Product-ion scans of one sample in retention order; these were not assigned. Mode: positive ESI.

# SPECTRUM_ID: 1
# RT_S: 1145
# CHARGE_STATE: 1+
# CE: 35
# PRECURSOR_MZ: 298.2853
280.2227	8
182.1748	100
157.1510	8

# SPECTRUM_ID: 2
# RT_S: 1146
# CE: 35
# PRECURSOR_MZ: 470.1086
451.9457	5
380.0987	100
340.9822	59
251.0481	65
211.1024	4

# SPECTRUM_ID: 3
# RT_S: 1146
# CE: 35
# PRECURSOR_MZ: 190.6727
181.8468	10
181.0967	29
175.0171	44
173.1013	22
171.9907	51
166.8974	11
163.1492	22
149.9431	13
149.0776	100
147.0208	11
146.0286	11
144.9241	51
143.9824	15
134.1014	12

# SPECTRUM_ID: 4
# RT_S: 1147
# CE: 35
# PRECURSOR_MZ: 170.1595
152.0594	100
149.9309	29
149.1568	69
142.0109	37
140.1242	43
138.1452	13
129.0100	96
128.0664	37
126.0103	32
113.9906	40
112.1367	49
109.1487	23
83.8695	20
72.0679	22

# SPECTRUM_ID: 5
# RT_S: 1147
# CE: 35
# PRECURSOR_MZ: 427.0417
412.0702	36
410.9961	100
410.2523	8
408.9259	15
395.8277	7
382.9556	8
381.0885	5
336.8932	4
279.0876	7
278.1680	21

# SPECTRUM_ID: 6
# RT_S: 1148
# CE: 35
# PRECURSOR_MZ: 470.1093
380.0755	100
340.9365	54
251.0261	57

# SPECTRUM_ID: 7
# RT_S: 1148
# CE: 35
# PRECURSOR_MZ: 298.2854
280.3201	7
227.2504	10
182.2064	100
171.1351	9

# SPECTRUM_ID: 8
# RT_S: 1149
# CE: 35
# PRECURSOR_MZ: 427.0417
412.0276	18
410.9044	100
409.1194	6
395.0381	7
385.0575	4
366.0303	4
279.1374	5
278.1256	20
264.1015	5

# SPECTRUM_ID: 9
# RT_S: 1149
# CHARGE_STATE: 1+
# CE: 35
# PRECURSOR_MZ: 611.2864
579.3670	9
578.2908	36
450.2236	19
449.1873	98
448.1844	47
437.1476	11
436.2867	9
399.2366	22
398.2556	100
397.2802	49
369.2795	11
368.2326	8
366.2133	13
195.0967	13

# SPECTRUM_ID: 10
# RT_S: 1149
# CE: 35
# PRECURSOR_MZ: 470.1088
452.0941	4
380.0860	100
340.9849	60
251.0431	61
211.0858	5

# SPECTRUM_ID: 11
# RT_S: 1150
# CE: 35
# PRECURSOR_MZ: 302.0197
284.0374	4
278.7466	22
260.8153	100

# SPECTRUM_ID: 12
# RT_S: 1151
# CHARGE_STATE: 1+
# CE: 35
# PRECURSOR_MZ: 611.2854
579.3539	10
578.2499	37
450.2058	22
449.2165	100
448.1704	47
437.1411	13
436.1683	9
399.3610	18
398.3162	94
397.3427	53
369.1612	9
366.2449	15
196.1930	8
195.0894	13

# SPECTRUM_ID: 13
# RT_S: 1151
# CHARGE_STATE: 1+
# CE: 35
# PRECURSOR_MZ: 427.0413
412.0713	17
410.9217	100
409.0949	11
394.9677	5
385.4440	5
383.1791	7
381.3413	6
311.1647	7
278.0786	19

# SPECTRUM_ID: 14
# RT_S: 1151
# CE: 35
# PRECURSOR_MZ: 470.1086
451.8495	5
395.1242	5
380.0265	100
340.9040	69
251.1179	64
211.1029	5

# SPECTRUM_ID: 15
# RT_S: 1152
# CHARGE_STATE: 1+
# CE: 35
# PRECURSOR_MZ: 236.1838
221.1344	4
166.1040	100
151.0729	11

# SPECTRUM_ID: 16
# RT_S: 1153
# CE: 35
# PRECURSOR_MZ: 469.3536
454.8759	61
454.0063	70
452.8573	100
451.0809	68
440.4619	53
439.0169	62
411.6873	42
408.7281	25
380.1394	76
353.0318	52
341.1541	29
337.1454	29
321.2684	29
320.1353	34

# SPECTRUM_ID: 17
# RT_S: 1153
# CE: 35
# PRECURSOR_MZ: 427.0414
418.1164	5
412.1270	30
411.0244	100
410.1888	13
409.0157	12
395.1832	14
385.8610	5
383.8661	5
383.0475	7
381.1133	8
380.3869	7
370.9744	5
351.1165	6
278.1781	27

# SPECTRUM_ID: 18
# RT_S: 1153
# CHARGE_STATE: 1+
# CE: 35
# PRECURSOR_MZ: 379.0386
310.9771	100
309.9747	30

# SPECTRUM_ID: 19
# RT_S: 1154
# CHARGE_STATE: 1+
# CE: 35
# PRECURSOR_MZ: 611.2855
593.3241	8
579.3143	12
578.2595	30
450.2117	25
449.1469	100
448.2119	45
437.1156	16
436.2449	8
399.1766	19
398.2189	97
397.1921	45
369.2092	12
366.2664	13
195.1478	11

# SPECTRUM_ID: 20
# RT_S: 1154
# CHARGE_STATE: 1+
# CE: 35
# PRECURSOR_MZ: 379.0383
310.9764	100
310.0149	36

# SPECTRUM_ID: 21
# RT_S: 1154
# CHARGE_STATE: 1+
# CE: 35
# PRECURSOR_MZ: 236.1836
221.1102	4
166.1004	100
151.1267	9
86.1226	73

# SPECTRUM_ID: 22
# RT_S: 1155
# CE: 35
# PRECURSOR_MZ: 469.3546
460.0451	34
454.9992	68
453.9352	71
453.1717	47
440.1342	80
425.0825	52
423.9113	32
412.8169	33
411.4908	43
409.8453	34
380.0898	61
341.0636	48
321.2933	33
251.0879	100

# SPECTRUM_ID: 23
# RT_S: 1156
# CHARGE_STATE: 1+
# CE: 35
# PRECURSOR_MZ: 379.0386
310.9586	100
309.9573	38

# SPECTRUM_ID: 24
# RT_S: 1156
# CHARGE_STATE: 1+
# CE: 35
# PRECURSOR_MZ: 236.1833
221.2289	5
166.1268	100
151.0657	10
87.0942	41
86.1065	78

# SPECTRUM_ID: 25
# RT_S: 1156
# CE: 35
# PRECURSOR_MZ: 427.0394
412.0293	16
410.8651	100
409.1107	6
408.2843	7
397.2036	4
395.9433	5
395.0907	5
383.1867	6
380.9236	15
380.0013	5
354.3970	6
278.1618	18

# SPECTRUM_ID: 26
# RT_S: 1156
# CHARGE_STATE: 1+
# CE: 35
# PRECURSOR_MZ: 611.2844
579.4101	9
578.1987	39
450.3556	22
449.2725	100
448.3511	49
437.1597	12
436.3240	9
399.2902	18
398.2556	99
397.2319	46
369.2445	10
366.2648	13
196.1908	8
195.1218	13

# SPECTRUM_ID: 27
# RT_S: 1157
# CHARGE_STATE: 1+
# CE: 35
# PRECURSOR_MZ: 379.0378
311.0086	100
310.1455	52

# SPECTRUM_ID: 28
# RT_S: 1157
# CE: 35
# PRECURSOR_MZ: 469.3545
460.1834	46
454.8642	94
453.9225	58
453.1456	66
440.2647	42
439.0155	35
425.1071	92
423.9917	38
423.1071	51
380.1924	65
352.9380	100
320.1741	50
307.0902	63
283.2492	36

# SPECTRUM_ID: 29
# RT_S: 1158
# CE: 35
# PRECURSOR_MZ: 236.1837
221.1277	4
166.0743	100
151.1067	9

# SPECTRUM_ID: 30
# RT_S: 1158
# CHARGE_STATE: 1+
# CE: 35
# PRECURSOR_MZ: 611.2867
579.3517	8
578.2460	29
450.1570	17
449.2302	100
448.2049	41
437.1573	12
436.2776	7
399.2112	15
398.2327	92
397.2291	44
369.2012	9
366.2465	10
365.2703	7
195.0812	12

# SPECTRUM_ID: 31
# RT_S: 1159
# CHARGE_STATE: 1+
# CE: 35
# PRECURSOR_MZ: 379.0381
310.9754	100
309.9862	31

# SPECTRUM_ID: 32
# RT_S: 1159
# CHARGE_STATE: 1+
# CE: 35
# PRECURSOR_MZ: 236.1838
166.1177	100
151.0940	6
87.1058	36
86.0961	56

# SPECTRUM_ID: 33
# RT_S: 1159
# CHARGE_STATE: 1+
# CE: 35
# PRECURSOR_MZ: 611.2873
579.2742	13
578.2899	29
450.2780	22
449.1982	97
448.1923	45
437.1528	13
399.2189	17
398.2465	100
397.2303	46
369.1649	10
366.1933	12
365.3071	8
196.1559	8
195.0215	14

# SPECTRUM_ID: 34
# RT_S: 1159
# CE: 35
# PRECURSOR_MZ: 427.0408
411.9336	20
411.0306	100
410.3690	28
409.1275	17
408.2893	7
397.1316	5
395.0772	13
381.0615	56
366.8911	5
366.1724	6
338.9596	4
307.0954	9
279.2038	8
278.0839	28

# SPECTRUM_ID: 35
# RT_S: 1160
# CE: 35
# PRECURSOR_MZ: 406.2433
391.9536	19
391.2543	25
390.4420	35
388.9023	18
387.9582	46
377.0567	16
376.0567	30
374.1458	42
369.9934	14
366.1087	25
364.8386	100
361.9509	40
360.1406	25
345.9648	18

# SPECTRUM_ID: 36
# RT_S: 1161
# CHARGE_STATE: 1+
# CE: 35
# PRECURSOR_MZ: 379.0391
310.9641	100
309.9846	32

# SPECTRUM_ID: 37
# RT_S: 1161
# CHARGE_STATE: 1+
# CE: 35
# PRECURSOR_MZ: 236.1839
166.0858	100
151.0819	8

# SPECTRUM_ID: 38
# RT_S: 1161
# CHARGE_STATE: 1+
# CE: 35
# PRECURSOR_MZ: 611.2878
579.2422	11
578.2195	34
450.2506	18
449.1879	100
448.1667	41
437.2167	11
436.4468	7
399.2907	18
398.2231	93
397.2025	45
368.2183	7
366.2297	10
196.1085	8
195.0853	12

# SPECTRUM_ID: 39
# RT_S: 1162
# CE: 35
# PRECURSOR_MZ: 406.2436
398.1019	13
391.9234	22
390.9522	27
389.9480	12
388.4009	22
387.7405	37
384.4037	10
382.7351	39
378.6617	9
364.8916	100
361.9981	21
360.6510	9
346.1486	17
334.7849	14

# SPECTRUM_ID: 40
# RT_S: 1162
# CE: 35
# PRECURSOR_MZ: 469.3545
459.5604	44
455.0724	42
453.9960	43
453.1725	100
451.1212	56
425.0129	37
424.0074	37
422.9608	49
409.0243	41
380.2267	55
353.0405	70
352.2941	32
337.0035	32
320.2851	39

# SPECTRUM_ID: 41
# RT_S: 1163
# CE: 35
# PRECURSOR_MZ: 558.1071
546.8093	11
503.0880	6
482.9900	8
468.0753	100
462.1727	29
450.0568	5
428.9761	36
393.0913	13
339.0084	39
321.1135	5

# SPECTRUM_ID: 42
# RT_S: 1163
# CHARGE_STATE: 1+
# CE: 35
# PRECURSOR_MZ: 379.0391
311.0321	100
310.1136	49

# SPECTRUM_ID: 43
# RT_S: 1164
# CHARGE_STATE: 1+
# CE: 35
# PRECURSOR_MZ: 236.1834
221.2066	4
166.1056	100
151.0435	11

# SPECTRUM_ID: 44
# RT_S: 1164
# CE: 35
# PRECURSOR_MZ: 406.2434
397.2715	46
391.0516	31
390.4109	20
388.1061	31
381.2082	17
376.2345	30
364.9201	100
361.8905	23
360.0009	15
346.2846	28
336.9363	14
325.1985	19
292.0376	10
289.8749	17

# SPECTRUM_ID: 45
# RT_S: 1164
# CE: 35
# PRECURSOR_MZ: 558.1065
546.6354	17
537.3354	4
509.4171	5
503.1651	10
482.9756	7
471.4432	57
468.0495	100
465.5698	7
462.1019	41
456.3619	10
428.9946	39
393.1803	9
339.0127	40

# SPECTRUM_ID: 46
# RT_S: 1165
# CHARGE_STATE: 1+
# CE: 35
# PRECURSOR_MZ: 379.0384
310.9788	100
310.0068	33

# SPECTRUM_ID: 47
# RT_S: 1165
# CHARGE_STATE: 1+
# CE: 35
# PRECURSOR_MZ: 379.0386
311.0177	100
310.1345	44

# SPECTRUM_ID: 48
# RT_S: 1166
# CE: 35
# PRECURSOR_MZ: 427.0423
411.9445	16
410.9388	100
409.2166	14
408.1369	10
398.7766	4
396.1664	4
395.2363	7
383.2027	5
381.1746	19
367.0677	5
351.9668	5
279.3075	7
278.1707	19
260.1018	5

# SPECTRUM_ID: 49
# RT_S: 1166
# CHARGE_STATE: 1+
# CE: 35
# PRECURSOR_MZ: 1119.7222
784.3387	60
775.9871	100
500.4254	12

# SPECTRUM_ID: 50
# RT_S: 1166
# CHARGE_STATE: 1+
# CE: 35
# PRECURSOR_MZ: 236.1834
166.0668	100
151.0590	10

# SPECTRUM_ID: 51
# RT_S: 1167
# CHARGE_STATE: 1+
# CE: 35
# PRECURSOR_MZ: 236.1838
166.0784	100
151.1555	9
87.0675	32
86.0586	56

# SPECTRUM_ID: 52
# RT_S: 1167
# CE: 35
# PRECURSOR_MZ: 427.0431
412.1234	16
411.0007	100
410.3806	14
409.1823	13
408.0948	9
382.9898	5
381.4516	5
380.6539	5
339.0938	5
307.0640	6
279.1901	8
278.1541	20

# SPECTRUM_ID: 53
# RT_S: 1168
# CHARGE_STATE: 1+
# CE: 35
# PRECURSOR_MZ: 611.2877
579.2321	9
578.2349	30
450.2234	19
449.2106	99
448.1848	41
437.1151	11
436.1693	8
399.2595	19
398.2201	100
397.2375	40
369.2646	9
366.1986	10
365.2724	7
195.0975	15

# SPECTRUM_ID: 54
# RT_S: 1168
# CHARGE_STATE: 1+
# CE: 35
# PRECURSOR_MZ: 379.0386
311.0208	100
310.1258	43

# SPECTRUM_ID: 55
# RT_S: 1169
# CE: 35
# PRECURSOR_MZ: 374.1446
365.0253	7
358.0662	32
357.1848	19
356.3824	100
355.4207	10
351.2604	9
338.7410	8
333.0609	19
329.8460	8
327.9194	12
314.1400	9
261.3069	6
195.0942	64
193.9592	11

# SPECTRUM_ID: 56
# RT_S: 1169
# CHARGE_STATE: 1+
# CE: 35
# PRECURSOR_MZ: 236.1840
166.1078	100
151.1521	10
86.1139	60

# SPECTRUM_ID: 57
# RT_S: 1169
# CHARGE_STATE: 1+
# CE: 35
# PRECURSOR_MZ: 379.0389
310.9853	100
310.0276	44

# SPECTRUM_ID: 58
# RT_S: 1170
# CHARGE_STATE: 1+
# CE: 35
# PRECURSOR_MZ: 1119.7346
957.1215	100
676.2797	30

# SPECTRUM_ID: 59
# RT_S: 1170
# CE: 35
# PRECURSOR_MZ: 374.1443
365.3352	7
359.0006	9
358.1098	19
357.0553	18
356.3286	67
333.0198	16
329.9715	7
328.2419	21
281.1316	7
272.2497	6
270.8875	6
261.1877	8
194.9618	100
164.0845	6

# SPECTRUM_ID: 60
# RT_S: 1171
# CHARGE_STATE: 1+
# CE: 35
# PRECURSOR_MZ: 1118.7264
1100.7603	100
1089.3806	74
1087.4500	62
941.6583	65
880.4242	28
864.9924	76

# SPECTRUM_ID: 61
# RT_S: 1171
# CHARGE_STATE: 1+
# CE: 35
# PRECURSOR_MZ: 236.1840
166.0920	100
150.9937	9
86.1155	71

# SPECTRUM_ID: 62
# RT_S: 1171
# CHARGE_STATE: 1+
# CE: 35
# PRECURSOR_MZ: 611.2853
579.3622	7
578.3088	29
450.2908	17
449.2322	100
448.2123	42
437.2342	13
436.3162	6
399.2878	18
398.2706	94
397.2959	40
369.2378	10
366.2469	11
365.2205	6
195.0731	13

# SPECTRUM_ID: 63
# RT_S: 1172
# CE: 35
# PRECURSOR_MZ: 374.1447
365.3476	11
359.0288	16
357.9832	20
357.0697	14
356.2048	75
346.3141	8
338.2163	15
333.0772	13
330.1935	11
328.0681	11
211.9704	12
195.1683	100
177.0797	10
164.1824	13

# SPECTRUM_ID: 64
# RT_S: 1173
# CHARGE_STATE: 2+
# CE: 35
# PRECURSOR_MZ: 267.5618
269.1072	12
252.9805	11
251.9791	100
250.9915	64
250.0456	35
249.0747	55
240.0141	21
239.0492	5
235.2392	10
234.5877	6
227.0828	16
226.0063	6
220.9506	7
204.1031	8

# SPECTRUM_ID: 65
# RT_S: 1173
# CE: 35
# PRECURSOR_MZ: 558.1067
546.5111	6
503.2372	4
483.0646	7
471.4880	19
468.0206	100
462.2595	21
456.1414	5
450.1345	5
429.0124	43
393.0927	9
339.0156	35
208.9631	6

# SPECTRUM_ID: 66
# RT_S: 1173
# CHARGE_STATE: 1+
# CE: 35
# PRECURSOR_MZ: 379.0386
311.0367	100
309.9988	36

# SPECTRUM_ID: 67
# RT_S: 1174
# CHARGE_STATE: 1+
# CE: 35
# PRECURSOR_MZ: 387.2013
371.9154	100
371.0673	18
368.9335	77
368.2549	8
356.8015	8
355.9270	44
355.1904	7
353.8515	84
351.0161	78
350.0526	6
339.9419	13
338.9989	12
225.1357	13
207.1708	14

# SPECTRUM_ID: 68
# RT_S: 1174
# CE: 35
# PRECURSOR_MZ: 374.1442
358.0554	42
356.9127	45
355.9877	100
346.1057	14
344.1145	21
332.9151	15
330.0228	23
316.7146	13
302.3046	14
300.0629	14
262.2540	21
195.1005	76
177.0924	13
164.0675	14

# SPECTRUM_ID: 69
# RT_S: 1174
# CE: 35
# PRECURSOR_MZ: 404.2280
395.6540	26
393.9858	43
389.0945	29
388.0943	32
387.1203	55
386.1115	100
383.4449	54
381.7674	99
377.1192	30
370.3533	46
358.1962	34
349.4317	31
340.2123	42
315.2073	100

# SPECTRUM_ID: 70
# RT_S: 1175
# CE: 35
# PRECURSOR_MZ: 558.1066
546.4998	6
503.4416	5
482.9828	7
471.5016	27
468.0444	100
462.2357	26
456.2244	4
428.9768	45
393.1367	7
339.0336	35

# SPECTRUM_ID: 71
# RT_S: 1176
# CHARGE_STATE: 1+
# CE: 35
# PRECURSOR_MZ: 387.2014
371.8886	100
370.9141	13
368.9083	92
355.9269	50
353.9676	73
353.1320	10
350.9823	87
350.0656	5
341.1381	4
339.9494	11
338.9811	11
225.0132	31
207.0799	47
189.1064	7

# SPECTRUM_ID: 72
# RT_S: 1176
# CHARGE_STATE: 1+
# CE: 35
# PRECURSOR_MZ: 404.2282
395.0863	48
389.0102	20
388.0367	22
387.0686	100
386.2884	86
373.3897	45
363.8235	74
361.2386	27
331.1719	36
324.1295	27
315.0838	58
302.3208	43
269.9684	26
242.1666	21

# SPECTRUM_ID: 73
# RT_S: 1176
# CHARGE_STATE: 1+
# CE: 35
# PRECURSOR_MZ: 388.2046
373.0198	100
371.7611	12
369.7664	71
356.9007	50
355.0958	65
354.2515	7
351.9594	69
341.0082	13
339.9412	10

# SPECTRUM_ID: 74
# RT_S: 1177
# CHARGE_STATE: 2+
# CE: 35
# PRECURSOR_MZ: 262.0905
252.9326	9
247.0876	25
246.1065	9
245.3149	15
244.1859	34
241.5231	100
234.0400	26
220.9481	35
220.0320	8
218.1824	9
215.8795	21
207.0721	13
206.0895	9
178.9765	15

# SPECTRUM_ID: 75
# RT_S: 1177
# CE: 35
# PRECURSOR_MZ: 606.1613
443.8779	13
439.9476	100
422.0697	31
421.3862	5
395.2036	5
381.9560	53
363.9883	5
338.0220	18
320.1301	5
296.0831	13

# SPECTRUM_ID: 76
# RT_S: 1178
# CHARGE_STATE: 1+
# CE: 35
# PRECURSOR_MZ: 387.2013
373.0885	11
372.0086	100
371.3568	18
370.3059	14
368.9716	98
356.9333	10
355.7213	59
353.9936	57
352.0762	13
350.9487	81
339.9984	14
339.0650	11
225.0729	31
207.1358	63

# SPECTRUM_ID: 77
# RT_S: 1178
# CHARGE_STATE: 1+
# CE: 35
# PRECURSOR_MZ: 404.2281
395.8413	14
389.1414	13
386.9730	83
386.2890	35
380.9142	19
364.0911	9
350.9624	13
329.7503	10
328.9884	12
315.2263	12
303.1889	23
242.0302	8
225.0730	100
207.1404	36

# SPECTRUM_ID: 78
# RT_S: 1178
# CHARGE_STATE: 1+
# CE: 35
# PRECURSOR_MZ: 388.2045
374.4277	6
373.1013	100
372.4446	42
371.2246	4
369.8215	92
357.8314	5
356.9377	46
355.9010	4
354.9602	78
354.1960	11
351.9828	82
341.0428	16
339.9542	14
208.1923	7

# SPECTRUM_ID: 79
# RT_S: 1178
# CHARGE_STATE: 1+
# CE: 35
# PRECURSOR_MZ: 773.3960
756.4472	10
755.4261	24
692.9329	100
683.0156	47
611.3231	20
610.5320	16
603.0370	21
601.0973	9
567.1874	10
562.9479	13
520.9633	10
440.8329	24
430.1689	15
423.1647	9

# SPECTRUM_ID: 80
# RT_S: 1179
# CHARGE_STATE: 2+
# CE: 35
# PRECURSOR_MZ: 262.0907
333.3260	18
253.0477	18
246.9920	51
246.0728	32
245.0068	35
244.0795	100
241.4331	67
238.9277	26
234.0796	56
220.9892	36
218.1576	31
215.9142	41
206.9662	18
206.1323	29

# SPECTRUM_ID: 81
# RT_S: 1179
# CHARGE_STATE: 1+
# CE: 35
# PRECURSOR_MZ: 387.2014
371.9169	95
371.2278	22
368.8789	100
355.9203	52
353.9639	83
353.1248	9
350.9446	81
340.1063	15
339.0041	13
224.9740	50
207.1299	79
189.1788	11
161.1895	9
149.1628	12

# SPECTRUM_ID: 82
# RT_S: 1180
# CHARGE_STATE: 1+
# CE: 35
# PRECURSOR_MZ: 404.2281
388.9336	46
387.8312	22
387.0746	32
386.2953	100
384.3604	32
383.0864	23
381.0395	46
375.9616	23
374.9175	20
359.9577	21
349.3567	52
330.0262	28
323.7086	25
315.0510	30

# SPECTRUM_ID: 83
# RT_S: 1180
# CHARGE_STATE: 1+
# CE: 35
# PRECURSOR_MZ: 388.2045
374.7296	4
372.9604	98
372.3567	35
369.7881	75
357.9156	4
356.9154	54
355.0733	100
353.8687	4
351.9436	88
340.9695	15
339.9333	12

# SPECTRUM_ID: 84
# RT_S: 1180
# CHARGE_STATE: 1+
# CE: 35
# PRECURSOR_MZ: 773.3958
755.3525	11
729.5568	7
693.9684	8
693.0063	89
683.0535	100
664.9802	6
660.6132	14
610.9348	15
609.6238	14
603.7974	6
602.9311	15
441.0781	9
330.7516	9
255.2311	6

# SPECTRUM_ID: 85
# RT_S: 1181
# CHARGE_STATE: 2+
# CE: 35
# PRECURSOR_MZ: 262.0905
279.6783	10
247.0453	29
245.9294	22
244.0123	11
243.2303	16
241.4190	100
237.0391	13
234.0185	23
220.8232	45
218.2100	18
215.9660	31
206.9476	12
205.0639	9
178.9623	15

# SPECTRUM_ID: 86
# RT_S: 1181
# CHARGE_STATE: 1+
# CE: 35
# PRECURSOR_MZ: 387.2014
371.9661	100
371.1533	19
368.8838	64
368.1127	8
355.9922	47
354.9905	7
353.9817	67
353.0088	7
351.0695	62
340.0327	12
339.0465	9
225.1020	29
207.1571	40
189.1456	5

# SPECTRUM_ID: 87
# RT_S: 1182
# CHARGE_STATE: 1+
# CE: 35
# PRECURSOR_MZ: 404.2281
390.0383	48
389.0118	41
388.0869	63
387.0722	100
386.1596	65
376.9557	75
375.7619	34
358.1802	75
334.1699	37
329.9267	50
303.0814	56
290.0002	78
274.9311	44
225.1543	34

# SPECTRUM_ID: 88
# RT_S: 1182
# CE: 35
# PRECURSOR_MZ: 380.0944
311.9086	35
305.0487	9
251.0001	100
188.0818	6

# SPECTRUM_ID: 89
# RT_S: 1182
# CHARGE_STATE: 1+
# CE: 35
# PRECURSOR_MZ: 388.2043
372.9164	100
372.0747	19
369.8078	64
356.8857	49
354.9915	76
354.0660	5
352.0371	70
340.9350	12
339.9319	8

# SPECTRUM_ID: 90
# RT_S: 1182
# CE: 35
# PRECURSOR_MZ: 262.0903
252.8758	39
247.1030	86
245.0547	59
244.0203	100
237.0738	29
234.2729	77
220.9394	89
219.0964	27
218.0911	36
216.1301	39
207.1177	36
206.2182	24
202.0440	26
179.1444	30

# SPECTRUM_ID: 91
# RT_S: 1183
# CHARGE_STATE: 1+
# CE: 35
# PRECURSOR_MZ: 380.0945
312.0684	8
304.9590	8
251.0679	100
188.0399	6

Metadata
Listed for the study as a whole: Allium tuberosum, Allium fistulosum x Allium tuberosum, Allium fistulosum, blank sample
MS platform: LTQ-FT (Thermo Fisher Scientific)
This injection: organism: Allium fistulosum; tissue: leaf; cultivar: Nissatonegi
Study: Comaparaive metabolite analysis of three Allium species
